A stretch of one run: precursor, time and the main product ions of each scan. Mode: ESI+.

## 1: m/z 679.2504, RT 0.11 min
mz <- c(337.105, 338.108, 365.137, 366.142)
y <- c(49, 12, 100, 22)

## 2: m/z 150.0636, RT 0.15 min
mz <- c(77.039, 95.049, 105.037, 106.038, 150.066)
y <- c(23, 38, 100, 14, 4)

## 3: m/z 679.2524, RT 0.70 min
mz <- c(337.104, 338.106, 365.136, 366.141, 367.142)
y <- c(61, 15, 100, 22, 4)

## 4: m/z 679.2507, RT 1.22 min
mz <- c(337.106, 338.108, 339.110, 365.137, 366.139, 367.140)
y <- c(59, 10, 3, 100, 23, 4)

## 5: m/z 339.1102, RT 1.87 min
mz <- c(105.034, 163.074, 243.063, 337.106)
y <- c(21, 23, 4, 100)

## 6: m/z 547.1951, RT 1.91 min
mz <- c(233.078, 337.105, 338.106, 339.111)
y <- c(12, 100, 17, 3)

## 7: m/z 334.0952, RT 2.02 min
mz <- c(105.010, 105.033, 149.060, 150.064, 215.023)
y <- c(2, 27, 100, 6, 4)

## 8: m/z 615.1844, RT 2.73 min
mz <- c(299.143, 301.073, 337.105, 338.105, 339.110)
y <- c(2, 11, 100, 22, 5)

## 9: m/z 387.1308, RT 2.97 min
mz <- c(140.069, 157.016, 193.039, 195.033, 213.043, 231.054, 232.058, 247.024, 249.064, 250.066, 251.063, 267.070, 367.205, 385.213, 387.130)
y <- c(6, 2, 2, 7, 32, 100, 8, 2, 95, 9, 2, 3, 2, 3, 5)

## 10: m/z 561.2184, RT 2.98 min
mz <- c(213.044, 231.054, 232.057, 249.064, 250.068, 267.075, 337.104, 387.131, 388.135, 389.137, 405.140)
y <- c(7, 34, 3, 68, 5, 2, 3, 100, 18, 4, 6)

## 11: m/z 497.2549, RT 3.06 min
mz <- c(137.058, 149.062, 223.093, 231.057, 249.063, 251.126, 253.138, 257.143, 261.111, 267.156, 268.158, 277.094, 281.142, 283.153, 337.110, 479.246, 480.243, 495.238, 497.256)
y <- c(7, 5, 6, 5, 9, 9, 6, 6, 6, 55, 13, 5, 7, 5, 6, 53, 13, 17, 100)

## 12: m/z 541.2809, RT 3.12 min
mz <- c(151.038, 181.045, 193.082, 225.113, 229.071, 233.075, 249.116, 267.160, 277.094, 281.133, 299.144, 303.119, 320.097, 329.087, 337.103, 338.111, 341.090, 453.203, 481.163, 497.227, 523.272, 524.273, 525.283, 539.199, 539.267, 541.280)
y <- c(5, 3, 2, 2, 2, 2, 11, 3, 2, 2, 1, 2, 2, 3, 7, 2, 2, 1, 2, 6, 32, 10, 3, 2, 11, 100)

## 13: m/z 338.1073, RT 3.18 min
mz <- c(163.075, 232.069, 338.106)
y <- c(17, 18, 100)

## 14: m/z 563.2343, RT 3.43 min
mz <- c(181.047, 227.063, 245.069, 247.093, 248.090, 249.105, 261.039, 263.081, 264.085, 267.156, 281.089, 285.129, 299.091, 301.095, 302.098, 305.132, 317.071, 319.106, 320.108, 321.116, 323.099, 337.104, 338.105, 563.233)
y <- c(2, 3, 12, 16, 3, 2, 3, 26, 3, 12, 3, 3, 3, 35, 5, 2, 2, 100, 15, 4, 2, 16, 3, 7)

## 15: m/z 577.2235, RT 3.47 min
mz <- c(167.075, 233.080, 243.077, 261.040, 261.109, 262.107, 263.121, 265.140, 266.142, 267.156, 268.158, 291.121, 301.095, 317.068, 319.107, 335.111, 337.103, 337.163, 338.104, 365.136, 366.136, 367.135, 427.172, 442.179, 445.182, 479.160, 562.204, 577.223)
y <- c(1, 2, 1, 1, 4, 1, 2, 9, 1, 15, 1, 1, 1, 1, 1, 1, 17, 1, 3, 11, 3, 1, 1, 1, 2, 1, 1, 100)

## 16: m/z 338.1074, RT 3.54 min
mz <- c(245.069, 267.153, 321.171, 336.180, 338.109)
y <- c(24, 21, 18, 17, 100)

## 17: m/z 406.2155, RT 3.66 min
mz <- c(133.086, 149.059, 207.053, 233.072, 251.082, 257.041, 285.066, 389.197, 403.206, 403.709, 406.217)
y <- c(9, 8, 5, 10, 10, 8, 5, 4, 12, 21, 100)

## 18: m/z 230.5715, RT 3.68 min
mz <- c(56.967, 77.040, 95.049, 105.034, 106.037, 117.001, 119.001, 137.013, 149.059, 150.063, 160.991, 163.029, 179.001, 180.005, 181.037, 197.012, 198.016, 215.023, 216.026)
y <- c(3, 6, 9, 83, 10, 2, 4, 2, 43, 6, 13, 6, 33, 3, 4, 59, 6, 100, 7)

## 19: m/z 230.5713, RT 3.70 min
mz <- c(56.967, 77.039, 95.049, 100.990, 105.034, 106.037, 117.001, 119.002, 137.010, 145.016, 149.059, 150.063, 160.991, 163.028, 179.001, 180.006, 181.039, 197.012, 198.016, 215.022, 216.026, 219.017)
y <- c(2, 6, 10, 3, 79, 7, 2, 3, 2, 3, 47, 6, 15, 8, 32, 3, 5, 55, 6, 100, 7, 2)

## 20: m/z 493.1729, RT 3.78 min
mz <- c(151.039, 178.999, 185.080, 197.011, 215.022, 257.108, 267.053, 268.055, 273.103, 275.117, 279.138, 281.134, 281.168, 283.084, 283.153, 285.063, 297.147, 301.095, 302.099, 303.029, 303.102, 305.029, 319.106, 320.111, 493.175)
y <- c(6, 2, 3, 5, 12, 4, 13, 3, 3, 2, 5, 2, 3, 16, 4, 23, 5, 100, 14, 13, 4, 3, 37, 4, 3)

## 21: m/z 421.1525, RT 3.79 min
mz <- c(105.033, 149.060, 150.060, 151.065, 179.002, 180.989, 197.010, 199.066, 211.065, 211.095, 212.088, 215.024, 217.074, 219.093, 229.074, 230.077, 233.079, 247.084, 248.089, 249.085, 285.067, 419.209, 419.240, 421.150)
y <- c(10, 71, 4, 2, 3, 4, 5, 2, 9, 12, 3, 8, 6, 2, 37, 7, 3, 100, 7, 2, 4, 3, 2, 15)

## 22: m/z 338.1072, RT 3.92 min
mz <- c(105.033, 123.079, 149.061, 175.074, 179.004, 197.015, 215.023, 285.062, 335.181, 336.183, 338.107)
y <- c(21, 13, 14, 15, 16, 19, 50, 26, 17, 22, 100)

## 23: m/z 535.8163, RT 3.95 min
mz <- c(89.058, 133.087, 144.077, 166.091, 177.111, 181.047, 188.101, 221.133, 277.100, 285.067, 323.153, 325.125, 337.102, 513.263, 533.289, 534.288)
y <- c(39, 100, 12, 16, 25, 12, 13, 13, 28, 11, 14, 33, 49, 10, 43, 25)

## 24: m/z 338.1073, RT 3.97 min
mz <- c(105.031, 149.057, 163.076, 173.135, 201.019, 215.026, 247.073, 275.059, 277.100, 336.184, 338.109)
y <- c(21, 17, 19, 21, 28, 47, 18, 34, 18, 25, 100)

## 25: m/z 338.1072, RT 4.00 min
mz <- c(105.035, 215.026, 229.076, 285.063, 336.183, 338.106)
y <- c(58, 36, 28, 30, 44, 100)

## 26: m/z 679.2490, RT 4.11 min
mz <- c(181.048, 337.104, 338.108, 363.178, 365.135, 365.194, 366.139, 367.139)
y <- c(2, 52, 10, 3, 100, 4, 26, 4)

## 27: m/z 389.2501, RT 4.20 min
mz <- c(105.035, 215.023, 217.081, 227.135, 233.089, 235.092, 247.082, 291.097, 305.078, 337.105, 387.238, 389.251)
y <- c(5, 6, 21, 5, 4, 6, 3, 3, 3, 7, 3, 100)

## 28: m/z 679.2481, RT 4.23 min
mz <- c(335.183, 337.103, 338.108, 339.112, 363.176, 365.135, 365.191, 366.139, 367.140, 367.209, 679.242)
y <- c(5, 52, 13, 4, 2, 100, 3, 24, 5, 4, 3)

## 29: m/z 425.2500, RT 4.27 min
mz <- c(123.079, 167.068, 180.991, 198.999, 217.083, 247.091, 265.102, 289.094, 422.253, 423.173, 423.233, 425.251)
y <- c(6, 5, 9, 5, 5, 8, 5, 9, 5, 5, 31, 100)

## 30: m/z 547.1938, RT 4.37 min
mz <- c(233.078, 234.084, 335.186, 337.104, 338.108, 339.108)
y <- c(17, 2, 3, 100, 21, 3)

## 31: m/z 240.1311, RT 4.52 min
mz <- c(77.038, 95.049, 105.034, 106.037, 163.075, 164.079)
y <- c(2, 5, 100, 10, 23, 4)

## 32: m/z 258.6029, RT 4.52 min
mz <- c(77.040, 95.049, 105.034, 106.037, 160.992, 163.075, 164.079, 179.002, 197.012, 198.018, 211.027, 215.023, 216.027, 229.039, 233.030)
y <- c(2, 5, 100, 11, 3, 46, 9, 13, 25, 3, 3, 43, 3, 3, 3)

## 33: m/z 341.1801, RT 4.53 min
mz <- c(95.086, 105.034, 106.037, 109.102, 130.979, 133.103, 149.010, 150.982, 152.059, 163.075, 164.077, 167.024, 168.993, 179.002, 197.010, 205.126, 209.023, 212.988, 213.108, 215.021, 222.113, 229.077, 247.087, 259.116, 269.108, 271.119, 287.118, 311.055)
y <- c(5, 100, 9, 4, 6, 6, 19, 6, 6, 90, 5, 11, 5, 8, 5, 5, 8, 9, 5, 14, 6, 6, 8, 4, 18, 7, 17, 5)

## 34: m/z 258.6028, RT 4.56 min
mz <- c(77.039, 95.048, 105.034, 106.037, 151.027, 160.989, 163.076, 164.078, 179.000, 180.005, 183.033, 197.012, 198.016, 215.022, 216.029, 229.038, 233.039)
y <- c(4, 3, 100, 11, 2, 6, 44, 8, 16, 3, 3, 25, 2, 37, 4, 6, 2)

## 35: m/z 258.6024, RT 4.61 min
mz <- c(95.050, 105.034, 106.037, 112.991, 117.001, 131.002, 133.019, 149.013, 160.990, 163.076, 164.079, 179.001, 189.043, 191.058, 197.012, 198.015, 207.055, 209.070, 215.023, 216.026, 219.018, 233.033)
y <- c(5, 94, 9, 2, 3, 4, 3, 3, 10, 39, 5, 31, 2, 4, 54, 5, 2, 3, 100, 8, 2, 6)

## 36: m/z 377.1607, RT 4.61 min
mz <- c(105.034, 145.068, 154.074, 157.053, 160.991, 163.077, 179.000, 191.060, 197.013, 197.083, 198.013, 206.088, 207.054, 209.069, 215.023, 216.027, 233.032, 237.042, 255.054, 258.100, 259.103, 277.076, 278.079, 295.085, 296.091, 313.096, 314.101, 319.048)
y <- c(21, 5, 3, 3, 7, 3, 17, 13, 41, 22, 3, 12, 3, 13, 68, 4, 2, 2, 5, 100, 4, 7, 2, 41, 6, 26, 5, 3)

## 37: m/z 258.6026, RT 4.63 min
mz <- c(59.052, 95.051, 105.034, 106.037, 133.019, 160.990, 163.076, 164.081, 179.002, 180.004, 189.044, 191.059, 197.012, 198.017, 209.068, 215.022, 216.024, 233.034)
y <- c(3, 3, 100, 15, 3, 9, 37, 5, 17, 3, 2, 3, 37, 3, 2, 48, 4, 3)

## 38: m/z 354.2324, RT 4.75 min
mz <- c(91.055, 95.089, 105.034, 133.093, 151.069, 175.107, 235.129, 237.108, 247.079, 287.115, 335.221, 354.233)
y <- c(25, 21, 34, 21, 19, 22, 39, 21, 20, 27, 33, 100)

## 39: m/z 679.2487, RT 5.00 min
mz <- c(229.077, 247.085, 285.103, 337.104, 338.107, 349.196, 351.213, 352.214, 353.230, 354.234, 365.135, 366.139, 367.118, 367.208, 385.193, 387.204)
y <- c(3, 6, 6, 52, 9, 5, 45, 9, 14, 3, 100, 24, 6, 4, 4, 4)

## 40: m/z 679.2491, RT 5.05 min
mz <- c(247.085, 285.100, 337.105, 338.106, 349.173, 349.199, 351.214, 352.218, 353.229, 365.136, 366.140, 367.137, 367.206, 369.192, 385.190, 387.206)
y <- c(2, 3, 58, 10, 3, 3, 12, 5, 14, 100, 19, 4, 3, 2, 6, 4)

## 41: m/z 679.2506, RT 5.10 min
mz <- c(337.105, 338.107, 349.174, 349.198, 351.212, 353.100, 353.228, 365.136, 366.137, 367.144, 367.209, 369.194, 385.192, 387.203)
y <- c(43, 11, 2, 3, 9, 34, 5, 100, 24, 4, 4, 2, 3, 2)

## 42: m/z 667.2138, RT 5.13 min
mz <- c(337.104, 338.109, 351.215, 353.099, 353.229, 354.103, 355.105, 371.178, 622.024)
y <- c(61, 10, 2, 100, 5, 23, 4, 2, 3)

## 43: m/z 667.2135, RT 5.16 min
mz <- c(337.105, 338.110, 351.173, 351.215, 353.046, 353.099, 353.164, 353.224, 354.100, 355.105, 365.136, 387.203, 622.029, 665.379)
y <- c(55, 8, 2, 4, 3, 100, 2, 7, 20, 2, 2, 3, 5, 2)

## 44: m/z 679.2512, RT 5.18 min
mz <- c(337.104, 338.108, 349.201, 351.179, 351.215, 353.099, 353.229, 354.106, 365.135, 366.140, 367.141, 367.197, 387.204)
y <- c(52, 12, 3, 3, 3, 16, 3, 2, 100, 20, 4, 3, 4)

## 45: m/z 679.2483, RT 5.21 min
mz <- c(335.186, 335.217, 337.104, 338.107, 347.176, 349.203, 351.187, 353.100, 354.102, 365.136, 366.140, 367.124, 367.150, 387.203, 677.388)
y <- c(4, 4, 51, 13, 3, 3, 5, 100, 13, 95, 22, 2, 4, 5, 3)

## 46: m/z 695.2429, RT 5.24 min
mz <- c(245.070, 263.078, 333.174, 337.105, 338.125, 351.185, 353.048, 353.100, 353.196, 354.103, 363.206, 365.136, 366.142, 367.115, 367.182, 369.194, 379.160, 379.202, 381.128, 383.174, 387.171, 387.203, 388.162, 571.187, 693.352, 693.432)
y <- c(5, 5, 5, 19, 5, 7, 6, 81, 7, 13, 5, 100, 15, 11, 9, 7, 5, 10, 11, 7, 13, 14, 5, 5, 5, 13)

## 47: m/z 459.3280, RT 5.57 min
mz <- c(105.031, 149.058, 353.186, 457.226, 457.253, 457.314, 459.328)
y <- c(3, 3, 3, 3, 5, 14, 100)

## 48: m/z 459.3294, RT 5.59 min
mz <- c(105.034, 105.070, 149.061, 259.084, 261.111, 275.086, 457.312, 459.328)
y <- c(2, 3, 3, 2, 3, 2, 13, 100)

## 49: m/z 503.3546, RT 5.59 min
mz <- c(125.096, 215.023, 261.114, 262.115, 265.143, 267.157, 501.284, 501.338, 503.354)
y <- c(3, 4, 5, 4, 3, 3, 7, 15, 100)

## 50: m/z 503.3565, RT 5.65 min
mz <- c(105.035, 261.109, 262.111, 309.169, 485.310, 500.186, 501.341, 503.354)
y <- c(3, 8, 3, 3, 3, 4, 18, 100)

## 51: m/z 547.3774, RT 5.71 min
mz <- c(193.125, 233.080, 261.108, 307.097, 335.220, 337.043, 337.105, 338.108, 369.199, 545.312, 545.353, 547.379)
y <- c(2, 16, 5, 2, 9, 3, 69, 12, 2, 10, 14, 100)

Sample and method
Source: Homo sapiens
Acquired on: maXis
Study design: Untargeted metabolomics of late preterm infants sampled at three body sites: skin, oral cavity and stool. The design compares the metabolite profiles of the body sites, with solvent and swab blanks and standard mixes as controls.
Preparation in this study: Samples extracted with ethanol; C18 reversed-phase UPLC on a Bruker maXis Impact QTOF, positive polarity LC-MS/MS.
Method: C18 RP-UPLC maXis Impact positive mode
Material: skin swab
Clinical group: healthy late preterm infant
Keywords: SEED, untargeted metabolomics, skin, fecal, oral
